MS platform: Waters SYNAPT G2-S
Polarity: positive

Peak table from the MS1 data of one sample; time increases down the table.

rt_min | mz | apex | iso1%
6.55 | 770.331 | 5.0e3 | -
6.55 | 352.148 | 4.8e3 | -
6.55 | 464.223 | 4.6e3 | -
6.55 | 463.822 | 4.5e3 | -
6.55 | 144.081 | 3.9e3 | -
6.55 | 386.853 | 3.4e3 | -
6.55 | 262.118 | 3.4e3 | -
6.55 | 579.777 | 3.3e3 | -
6.55 | 310.174 | 2.0e3 | -
6.55 | 579.525 | 2.0e3 | 100
6.55 | 612.217 | 2.0e3 | -
6.55 | 507.239 | 1.9e3 | 80
6.55 | 522.271 | 1.4e3 | -
6.56 | 430.233 | 6.7e3 | 42
6.56 | 442.275 | 5.3e3 | -
6.56 | 441.201 | 3.5e3 | -
6.56 | 447.208 | 3.4e3 | -
6.56 | 485.169 | 3.4e3 | -
6.56 | 305.077 | 2.6e3 | -
6.56 | 473.268 | 2.0e3 | -
6.56 | 497.232 | 1.9e3 | -
6.56 | 366.171 | 1.6e3 | -
6.56 | 552.276 | 1.4e3 | -
6.56 | 386.132 | 1.4e3 | -
6.56 | 378.181 | 1.2e3 | -
6.58 | 285.124 | 7.7e3 | -
6.58 | 183.113 | 7.1e3 | -
6.58 | 461.217 | 7.0e3 | -
6.58 | 460.241 | 4.6e3 | -
6.58 | 370.158 | 4.4e3 | -
6.58 | 481.239 | 4.3e3 | -
6.58 | 276.170 | 3.4e3 | -
6.58 | 497.750 | 3.3e3 | -
6.58 | 431.913 | 3.1e3 | -
6.58 | 382.162 | 3.0e3 | -
6.58 | 150.058 | 2.9e3 | -
6.58 | 217.082 | 2.9e3 | -
6.58 | 443.248 | 2.7e3 | -
6.58 | 589.291 | 2.6e3 | -
6.58 | 457.217 | 2.4e3 | -
